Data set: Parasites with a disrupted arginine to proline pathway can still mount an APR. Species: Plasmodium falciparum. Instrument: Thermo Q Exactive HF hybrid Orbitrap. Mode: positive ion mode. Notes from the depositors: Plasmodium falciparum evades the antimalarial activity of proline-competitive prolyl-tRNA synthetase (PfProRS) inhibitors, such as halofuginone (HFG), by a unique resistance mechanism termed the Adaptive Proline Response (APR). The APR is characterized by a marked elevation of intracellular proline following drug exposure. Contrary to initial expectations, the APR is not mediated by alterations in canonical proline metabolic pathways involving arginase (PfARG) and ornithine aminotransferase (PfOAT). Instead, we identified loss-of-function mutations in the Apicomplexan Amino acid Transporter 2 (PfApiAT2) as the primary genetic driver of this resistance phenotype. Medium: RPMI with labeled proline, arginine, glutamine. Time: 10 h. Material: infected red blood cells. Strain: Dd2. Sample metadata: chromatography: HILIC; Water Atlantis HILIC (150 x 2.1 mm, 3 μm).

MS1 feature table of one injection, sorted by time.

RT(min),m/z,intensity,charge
5.19,137.046,6.1e5,-
5.20,143.118,6.5e5,-
5.21,118.065,6.2e5,-
5.21,196.169,2.0e6,-
5.21,340.046,1.7e6,-
5.21,336.052,1.1e6,-
5.21,713.065,1.1e6,-
5.21,711.068,8.8e5,-
5.21,448.050,8.6e5,-
5.21,179.040,7.3e5,-
5.21,391.052,5.3e5,-
5.21,393.049,5.1e5,-
5.21,717.059,5.1e5,-
5.21,709.071,4.7e5,1
5.22,338.049,2.0e6,-
5.22,446.053,1.5e6,-
5.22,444.056,1.2e6,-
5.22,715.062,9.4e5,-
5.22,177.043,7.4e5,-
5.22,342.043,6.8e5,-
5.22,101.071,4.1e5,-
5.22,137.046,5.0e5,-
5.23,74.096,3.8e5,-
5.24,692.521,8.3e5,1
5.24,690.505,3.9e5,1
5.24,625.517,9.8e5,1
5.24,623.502,3.7e5,1
5.25,792.573,1.7e6,1
5.25,790.557,1.1e6,-
5.25,773.531,5.0e5,1
5.25,599.503,2.1e6,1
5.25,339.288,9.9e5,1
5.25,775.546,8.2e5,1
5.25,788.541,5.1e5,1
5.25,794.590,5.0e5,1
5.25,98.984,4.0e5,-
5.26,173.021,5.4e5,-
5.26,597.487,4.4e5,1
5.26,791.561,4.6e5,-
5.27,198.185,2.6e6,-
5.27,196.169,1.9e6,-
5.27,766.557,1.9e6,1
5.27,573.487,9.9e5,1
5.27,627.533,9.7e5,1
5.27,749.530,8.5e5,-
5.27,764.541,8.1e5,1
5.27,591.534,7.6e5,1
5.27,549.487,7.3e5,1
5.27,589.518,5.1e5,1
5.27,563.502,4.8e5,1
5.27,467.372,6.4e5,1
5.27,261.036,5.0e5,-
5.28,493.388,6.5e5,1
5.28,449.148,4.3e5,1
5.29,216.085,8.6e5,-
5.30,158.027,1.6e6,-
5.30,80.948,3.8e5,-
5.31,100.075,2.6e6,-
5.31,137.046,6.6e5,-
5.31,118.065,7.6e5,-
5.31,195.088,5.6e5,-
5.31,130.159,4.6e5,-
5.33,195.088,6.0e5,-
5.34,196.169,2.6e6,-
5.35,100.076,2.8e6,-
5.36,100.076,2.8e6,-
5.36,227.175,3.9e5,-
5.36,100.075,2.9e6,-
5.36,158.027,2.1e6,-
5.36,216.085,1.1e6,-
5.38,269.976,5.3e5,-
5.39,176.961,5.4e5,-
5.41,100.076,2.9e6,-
5.41,195.088,8.1e5,-
5.41,527.402,3.7e5,2
5.42,102.128,5.4e5,-
5.42,158.027,2.4e6,1
5.43,100.075,3.3e6,-
5.43,279.093,1.1e6,-
5.43,195.088,8.7e5,-
5.43,616.175,5.8e5,-
5.45,74.096,9.5e5,-
5.46,216.085,1.1e6,-
5.46,100.075,3.1e6,-
5.48,216.085,1.1e6,-
5.48,141.000,8.2e5,-
5.49,196.169,3.2e6,-
5.50,284.098,7.6e5,1
5.50,265.003,5.3e5,-
5.50,80.948,4.8e5,-
5.50,172.133,8.8e5,-
5.52,124.087,3.3e6,-
5.53,100.076,3.1e6,-
5.53,250.987,1.8e6,1
5.53,100.075,3.1e6,-
5.54,549.415,3.7e5,2
5.54,152.056,2.9e6,1
5.54,100.075,2.7e6,-
5.55,776.557,1.2e6,1
5.55,774.540,7.0e5,1
5.56,196.169,3.1e6,-
5.57,780.588,2.0e6,1
5.57,778.572,1.8e6,1
5.57,216.085,1.1e6,-
5.57,124.087,3.2e6,-
5.57,750.541,2.5e6,1
5.57,748.525,1.0e6,1
5.58,196.169,3.2e6,-
5.59,163.133,3.9e5,-
5.60,724.526,3.5e6,1
5.60,153.060,1.6e6,-
5.60,279.093,1.1e6,-
5.60,118.065,9.0e5,-
5.60,344.227,7.3e5,1
5.60,790.536,7.3e5,1
5.60,792.552,1.1e6,1
5.60,204.086,4.0e5,1
5.61,794.567,1.3e6,1
5.61,141.000,7.6e5,-
5.61,796.584,4.1e5,-
5.61,172.133,6.9e5,-
5.61,153.053,5.0e5,-
5.61,102.128,4.4e5,-
5.62,100.075,2.8e6,-
5.63,764.520,2.3e6,1
5.63,153.060,1.5e6,-
5.63,730.573,5.0e5,1
5.63,754.572,4.6e5,1
5.63,728.558,4.0e5,1
5.64,158.027,2.2e6,-
5.64,726.542,3.9e5,1
5.65,100.075,2.7e6,-
5.65,770.567,5.0e5,1
5.65,738.505,3.0e6,1
5.65,216.085,1.1e6,-
5.65,702.541,6.4e5,1
5.66,136.062,1.3e6,-
5.67,100.075,2.8e6,-
5.67,124.087,2.6e6,-
5.68,136.062,1.6e6,1
5.68,730.536,4.2e5,1
5.68,102.128,3.8e5,-
5.69,732.552,6.9e5,-
5.70,79.836,4.6e5,-
5.70,296.045,3.8e5,-
5.71,172.133,6.6e5,-
5.71,141.000,7.9e5,-
5.72,714.505,3.4e6,1
5.72,74.096,6.5e5,-
5.72,79.836,5.2e5,-
5.73,704.520,9.7e5,-
5.73,158.027,2.3e6,-
5.73,216.085,1.1e6,-
5.74,141.000,8.2e5,-
5.74,705.524,4.2e5,-
5.75,690.505,3.6e6,1
5.75,196.169,3.3e6,-
5.75,100.075,2.8e6,-
5.75,692.521,1.2e6,1
5.75,172.133,7.2e5,-
5.75,688.489,7.0e5,1
5.75,360.361,3.8e5,1
5.76,195.087,7.2e5,-
5.77,100.075,3.0e6,-
5.77,124.087,2.6e6,-
5.77,258.278,8.5e5,-
5.78,339.288,5.9e5,-
5.78,172.133,7.2e5,-
5.78,662.474,3.8e5,1
5.79,141.000,7.5e5,-
5.80,788.541,1.7e6,1
5.80,593.441,4.3e5,2
5.81,279.093,1.1e6,-
5.81,172.133,7.2e5,-
5.81,786.526,5.9e5,1
5.81,258.278,2.8e6,1
5.81,790.557,1.4e6,1
5.81,100.075,3.0e6,-
5.81,762.526,7.3e5,-
5.81,299.161,4.5e5,-
5.84,124.087,2.3e6,-
5.84,732.552,5.9e5,1
5.84,312.362,4.4e5,1
5.85,100.075,3.0e6,-
5.85,158.027,2.2e6,-
5.85,118.065,8.5e5,-
5.85,141.000,7.3e5,-
5.85,163.133,4.0e5,-
5.85,199.188,6.1e5,-
5.86,158.027,2.1e6,-
5.86,300.325,4.3e5,-
5.87,141.000,7.3e5,-
5.87,195.087,8.1e5,-
5.87,74.096,8.0e5,-
5.88,304.284,5.7e5,1
5.88,196.169,3.5e6,-
5.88,334.273,1.1e6,1
5.88,388.253,7.9e5,1
5.88,172.133,7.7e5,-
5.88,430.388,6.5e5,1
5.88,102.128,4.5e5,-
5.88,100.075,3.4e6,1
5.88,376.356,6.3e5,-
5.88,214.093,3.9e5,-
5.90,230.247,3.1e6,1
5.90,216.085,1.2e6,-
5.90,102.128,4.4e5,-
5.91,284.330,8.3e5,1
5.91,196.169,3.5e6,-
5.91,124.087,2.3e6,-
5.91,194.154,3.8e5,-
5.92,141.000,7.6e5,-
5.92,346.309,1.8e6,-
5.92,330.299,6.8e5,1
5.92,272.294,2.5e6,-
5.92,360.289,1.5e6,-
5.93,74.096,8.2e5,-
5.93,347.313,4.1e5,-
5.94,320.258,2.0e6,1
5.94,273.297,4.1e5,-
5.95,102.128,4.8e5,-
5.95,196.169,3.5e6,-
5.95,361.292,3.7e5,1
5.95,130.159,4.2e5,-
5.96,118.065,7.6e5,-
5.96,634.406,5.9e5,1
5.97,158.027,2.0e6,-
5.97,141.000,7.3e5,-
5.97,202.216,7.3e5,-
5.98,74.096,8.2e5,-
5.98,187.225,3.0e6,-
5.99,272.294,1.6e6,-
5.99,202.216,7.4e5,1
5.99,100.075,3.3e6,-
6.00,196.169,3.5e6,-
6.00,130.159,1.0e6,-
6.00,402.357,7.3e5,1
6.00,318.278,1.7e6,-
6.00,195.087,8.7e5,-
6.00,609.394,5.7e5,1
6.01,118.065,8.5e5,-
6.01,74.096,8.0e5,-
6.02,196.169,3.6e6,-
6.02,608.391,1.5e6,-
6.02,199.188,7.0e5,-
6.03,216.085,1.1e6,-
6.03,188.228,4.3e5,-
6.03,203.139,1.4e6,-
6.03,244.263,1.4e6,1
6.03,202.216,5.1e5,-
6.05,158.027,1.9e6,-
6.06,118.065,7.9e5,-
6.06,112.050,6.2e5,-
6.06,216.085,1.2e6,-
6.06,199.188,6.9e5,-
6.07,158.027,2.5e6,-
6.07,141.000,8.4e5,-
6.08,74.096,7.9e5,-
6.08,196.169,3.6e6,1
6.08,203.139,2.3e6,-
6.08,558.318,2.2e6,1
6.08,124.087,2.1e6,-
6.08,390.336,8.0e5,1
6.08,102.128,4.4e5,-
6.09,100.075,3.3e6,-
6.09,266.074,2.1e6,-
6.09,112.050,1.8e6,1
6.09,306.242,1.7e6,1
6.09,244.092,1.2e6,1
6.09,141.000,6.6e5,-
6.09,556.302,1.1e6,1
6.09,554.286,7.3e5,1
6.10,487.177,4.5e5,1
6.11,196.169,3.5e6,-
6.11,199.188,6.7e5,1
6.12,552.269,5.0e5,1
6.13,203.139,8.1e5,-
6.13,197.173,5.0e5,-
6.13,336.289,4.2e5,1
6.13,102.128,4.2e5,-
6.14,100.075,3.3e6,-
6.14,508.302,1.6e6,1
6.14,74.096,8.0e5,-
6.14,172.133,7.5e5,-
6.14,332.257,7.0e5,1
6.14,432.279,5.8e5,-
6.16,187.225,2.2e6,-
6.16,199.188,7.1e5,-
6.17,130.159,2.0e6,-
6.18,362.304,3.0e6,-
6.18,124.087,2.0e6,-
6.18,293.230,4.0e5,1
6.18,196.169,3.4e6,-
6.19,292.226,2.2e6,-
6.19,163.133,3.9e5,-
6.20,363.308,7.3e5,-
6.20,199.189,6.4e5,1
6.20,102.128,4.9e5,-
6.20,112.050,2.1e6,-
6.20,365.104,6.3e5,1
6.20,141.000,6.1e5,-
6.21,392.351,6.8e5,1
6.21,194.154,4.1e5,-
6.21,455.187,3.7e5,1
6.21,196.169,3.5e6,1
6.21,100.075,3.3e6,-
6.21,112.050,2.5e6,1
6.21,158.027,2.1e6,-
6.21,216.085,1.1e6,-
6.21,141.000,7.3e5,-
6.22,144.982,7.8e5,-
6.22,250.079,5.3e5,1
6.22,102.128,4.7e5,-
6.23,187.225,2.2e6,-
6.23,300.289,6.2e5,1
6.24,144.982,1.7e6,-
6.25,141.000,6.6e5,-
6.25,100.075,3.3e6,-
6.27,196.169,3.6e6,-
6.27,112.050,5.2e5,-
6.27,146.980,1.2e6,1
6.27,144.982,2.5e6,-
6.27,124.087,2.0e6,-
6.27,118.065,7.3e5,-
6.28,130.159,2.7e6,-
6.28,74.096,8.7e5,-
6.28,199.188,7.3e5,-
6.28,235.180,1.1e6,1
6.28,127.073,9.1e5,1
6.28,172.133,6.2e5,-
6.30,100.075,3.2e6,-
6.30,274.273,6.9e5,-
6.30,124.087,1.8e6,-
6.31,100.075,3.2e6,-
6.31,130.159,1.8e6,-
6.31,124.087,1.8e6,-
6.31,235.180,8.1e5,-
6.31,102.128,5.2e5,-
6.31,170.081,4.1e5,1
6.32,196.169,3.4e6,-
6.34,195.087,7.8e5,-
6.34,124.087,1.7e6,-
6.34,272.258,6.9e5,1
6.34,100.075,2.8e6,-
6.34,187.225,1.9e6,-
6.36,278.211,2.4e6,1
6.36,130.159,1.6e6,-
6.36,336.289,1.1e6,1
6.36,502.292,4.8e5,1
6.38,364.320,2.4e6,1
6.38,74.096,8.8e5,-
6.38,236.114,7.2e5,-
6.38,199.189,6.1e5,1
6.38,100.075,3.2e6,-
6.39,216.085,9.9e5,-
6.39,141.000,7.0e5,-
6.40,118.065,7.0e5,-
6.40,196.169,3.6e6,-
6.41,156.138,5.3e5,1
6.41,141.000,5.9e5,-
6.41,74.096,9.1e5,-
6.42,100.075,3.2e6,-
6.43,124.087,1.9e6,-
6.43,130.159,1.3e6,-
6.43,144.982,1.2e6,-
6.43,216.085,1.1e6,-
6.43,194.115,6.9e5,-
6.44,158.027,1.9e6,-
6.44,195.087,7.2e5,-
6.44,141.000,6.9e5,-
6.44,199.188,6.1e5,-
6.45,194.115,5.5e5,-
6.45,146.980,5.3e5,1
6.46,100.075,3.0e6,-
6.47,195.088,7.1e5,-
6.47,216.085,1.0e6,-
6.47,141.000,7.2e5,-
6.48,196.169,3.3e6,-
6.48,158.027,1.9e6,-
6.48,203.052,8.0e5,1
6.48,130.159,1.1e6,-
6.48,144.982,1.1e6,-
6.48,102.128,6.8e5,-
6.49,144.982,1.1e6,-
6.50,199.189,6.3e5,-
6.52,143.118,6.7e5,-
6.52,146.980,5.0e5,-
6.53,102.128,8.5e5,-
6.54,279.093,9.7e5,-
6.54,124.087,2.7e6,-
6.54,171.149,5.8e5,1
6.55,195.088,7.0e5,-
6.55,100.075,3.4e6,-
6.56,158.027,2.0e6,-
6.56,216.085,1.1e6,-
6.57,100.075,3.2e6,-
6.57,124.087,3.5e6,-
6.58,143.118,8.2e5,-
6.58,141.000,6.3e5,-
6.59,264.195,2.9e6,1
